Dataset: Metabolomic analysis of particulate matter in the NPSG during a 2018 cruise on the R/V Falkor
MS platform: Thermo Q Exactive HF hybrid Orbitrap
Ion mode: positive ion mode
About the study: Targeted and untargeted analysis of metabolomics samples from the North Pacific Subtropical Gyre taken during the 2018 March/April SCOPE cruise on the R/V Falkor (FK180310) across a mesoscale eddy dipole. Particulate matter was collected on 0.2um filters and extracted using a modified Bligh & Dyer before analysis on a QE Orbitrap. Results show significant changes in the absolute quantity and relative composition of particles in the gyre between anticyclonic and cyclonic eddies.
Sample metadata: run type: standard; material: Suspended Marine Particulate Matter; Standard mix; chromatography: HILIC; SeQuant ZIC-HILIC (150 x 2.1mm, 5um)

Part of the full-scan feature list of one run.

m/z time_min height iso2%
377.053 5.92 1.4e6 -
438.106 5.92 2.6e5 -
503.119 5.92 2.3e5 -
127.073 5.93 9.8e7 -
128.070 5.93 2.0e6 -
238.116 5.96 5.7e5 -
94.041 5.96 2.7e5 -
248.088 5.96 1.8e5 -
362.031 5.96 1.8e5 -
112.051 5.98 6.1e7 -
126.997 5.98 2.3e5 -
223.094 5.99 4.1e6 -
113.048 5.99 7.0e5 -
134.033 5.99 3.7e5 -
127.147 5.99 1.4e5 -
95.024 6.01 5.6e5 -
130.159 6.01 2.6e5 -
207.062 6.08 2.0e6 15
269.138 6.08 1.2e5 -
84.045 6.10 3.0e6 -
166.035 6.10 9.5e5 -
182.012 6.10 1.8e5 -
146.081 6.11 5.9e5 -
290.048 6.11 1.5e5 -
225.072 6.11 1.5e5 -
168.032 6.13 1.5e5 -
210.160 6.16 1.3e5 -
102.055 6.17 3.8e6 -
85.029 6.21 2.5e5 -
179.005 6.25 5.4e7 -
184.046 6.27 3.3e5 -
206.028 6.27 1.8e5 -
119.992 6.27 1.4e5 -
152.071 6.30 7.8e5 -
247.042 6.30 1.5e5 -
330.060 6.36 4.6e6 2
124.041 6.40 1.4e6 -
102.128 6.42 6.2e5 -
124.042 6.55 1.3e6 -
270.091 6.61 2.5e5 -
330.141 6.61 2.1e5 -
291.070 6.63 7.4e5 -
137.046 6.66 1.1e7 1
269.088 6.66 2.4e6 -
138.043 6.66 1.7e5 -
228.062 6.78 1.6e5 -
124.039 6.81 4.4e6 -
96.045 6.81 9.7e5 -
119.061 6.83 8.3e5 -
94.546 6.84 2.6e5 -
278.044 6.87 1.7e5 -
249.057 6.93 2.3e5 27
168.051 6.95 1.2e6 -
231.029 6.95 2.4e5 -
170.048 6.95 1.8e5 -
209.077 6.96 1.3e6 14
186.061 6.96 3.4e5 -
158.118 7.01 2.5e5 -
179.005 7.02 4.5e6 -
146.081 7.02 4.3e6 -
128.071 7.02 2.8e6 -
186.076 7.02 1.7e6 -
171.113 7.02 1.1e6 -
168.066 7.02 1.0e6 -
118.087 7.02 9.7e5 -
150.078 7.02 5.9e5 -
136.062 7.02 4.2e5 -
94.066 7.02 4.2e5 -
110.060 7.02 2.5e5 -
188.092 7.02 2.2e5 -
140.082 7.02 1.9e5 -
232.118 7.02 1.8e5 -
126.103 7.02 1.3e5 -
94.546 7.04 2.6e5 -
316.100 7.04 1.6e5 -
294.118 7.05 2.7e6 -
277.111 7.05 4.1e5 -
72.081 7.05 2.7e5 -
308.134 7.05 1.6e5 -
276.108 7.10 3.6e6 -
295.122 7.10 3.2e5 -
112.051 7.14 1.5e7 -
244.093 7.14 6.3e6 2
138.055 7.14 1.8e6 -
487.178 7.14 7.6e5 -
144.066 7.14 3.5e5 -
95.024 7.14 2.6e5 -
266.075 7.14 1.8e5 -
113.048 7.14 1.7e5 -
204.087 7.19 1.8e6 -
222.097 7.19 1.1e6 -
126.055 7.19 1.5e5 -
139.058 7.19 1.4e5 -
94.546 7.30 2.9e5 -
174.039 7.33 2.3e5 -
153.054 7.33 2.3e5 -
152.057 7.36 8.9e6 -
127.087 7.36 1.4e5 -
145.086 7.39 1.5e5 -
94.546 7.40 3.0e5 -
